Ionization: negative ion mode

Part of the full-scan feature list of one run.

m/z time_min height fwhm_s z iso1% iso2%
102.945 10.49 1.9e1 5 - - -
103.919 10.49 1.2e1 7 - - -
195.810 10.50 3.4e1 8 - - -
199.805 10.50 1.9e1 6 - - -
125.926 10.50 1.4e1 10 - - -
134.990 10.50 8.1e0 4 - - -
205.837 10.50 8.1e0 5 - - -
190.927 10.51 5.2e0 5 - - -
119.917 10.51 4.1e0 5 - - -
485.282 10.52 7.1e0 4 - - -
141.868 10.54 1.6e1 11 - - -
151.883 10.55 6.8e0 5 - - -
164.842 10.55 1.1e1 9 - - -
179.836 10.56 8.1e0 4 - - -
136.891 10.57 9.8e0 4 - - -
208.828 10.57 5.1e0 3 - - -
161.874 10.58 9.4e0 5 - - -
168.840 10.59 1.2e1 4 - - -
206.973 10.60 1.4e1 7 - - -
170.834 10.61 2.9e1 21 - - -
134.894 10.63 2.1e1 14 - - -
265.152 10.63 1.6e1 6 - - -
178.979 10.63 1.1e1 4 - - -
134.985 10.64 1.1e1 9 - - -
164.829 10.64 1.0e1 5 - - -
197.809 10.65 3.8e1 4 - - -
163.854 10.65 1.0e1 4 - - -
151.874 10.65 1.0e1 3 - - -
177.845 10.65 9.1e0 4 - - -
216.851 10.65 7.1e0 7 - - -
135.895 10.65 4.1e0 6 - - -
172.833 10.66 2.0e1 6 - - -
168.834 10.66 1.6e1 6 - - -
125.927 10.66 1.3e1 4 - - -
112.985 10.66 9.1e0 7 - - -
143.860 10.66 7.9e0 4 - - -
339.187 10.66 1.4e1 5 - - -
141.871 10.66 1.0e1 8 - - -
157.864 10.66 6.1e0 3 - - -
103.916 10.68 1.1e1 3 - - -
146.932 10.68 5.0e0 4 - - -
118.904 10.68 3.0e0 5 - - -
137.007 10.69 4.7e1 78 - - -
162.838 10.69 3.5e1 21 - - -
485.278 10.69 1.3e1 2 - - -
266.146 10.69 4.1e0 4 - - -
135.901 10.70 8.1e0 4 - - -
199.805 10.71 2.0e1 6 - - -
199.853 10.71 1.1e1 7 - - -
125.874 10.71 3.8e1 18 - - -
100.930 10.71 2.7e1 17 - - -
145.923 10.71 9.1e0 5 - - -
209.834 10.71 8.1e0 5 - - -
379.213 10.71 5.5e0 11 - - -
125.931 10.73 1.1e1 5 - - -
143.864 10.73 9.1e0 5 - - -
164.837 10.75 1.1e1 6 - - -
117.925 10.76 3.2e1 6 - - -
123.902 10.76 9.1e0 2 - - -
207.837 10.76 1.4e1 4 - - -
159.872 10.76 8.1e0 3 - - -
136.888 10.77 1.5e1 4 - - -
168.831 10.78 1.6e1 7 - - -
141.867 10.79 1.4e1 8 - - -
172.863 10.79 8.5e0 6 - - -
197.810 10.81 3.8e1 3 - - -
162.840 10.81 3.8e1 7 - - -
160.841 10.82 3.6e1 17 - - -
159.870 10.82 1.9e1 8 - - -
114.935 10.82 1.4e1 9 - - -
172.834 10.83 2.0e1 4 - - -
112.985 10.83 1.1e1 4 - - -
151.880 10.83 1.0e1 9 - - -
153.875 10.84 1.2e1 4 - - -
297.145 10.85 8.1e0 4 - - -
186.843 10.85 6.7e0 5 - - -
266.144 10.85 5.1e0 2 - - -
175.864 10.85 5.1e0 5 - - -
127.869 10.86 2.6e1 38 - - -
339.190 10.86 1.6e1 7 - - -
162.979 10.86 1.1e1 7 - - -
134.986 10.87 1.6e1 4 - - -
125.928 10.87 1.2e1 8 - - -
178.980 10.87 9.1e0 8 - - -
199.805 10.88 2.3e1 4 - - -
102.949 10.88 2.0e1 7 - - -
163.857 10.88 1.6e1 4 - - -
418.972 10.88 1.2e1 7 - - -
136.889 10.89 1.6e1 4 - - -
190.853 10.90 3.0e0 5 - - -
125.872 10.91 3.9e1 33 - - -
164.838 10.91 1.5e1 4 - - -
205.842 10.91 1.1e1 5 - - -
174.825 10.93 8.9e0 5 - - -
162.836 10.94 2.9e1 3 - - -
206.969 10.94 1.5e1 15 - - -
485.286 10.94 1.1e1 4 - - -
112.985 10.94 8.1e0 6 - - -
241.794 10.94 4.1e0 4 - - -
103.919 10.95 1.2e1 12 - - -
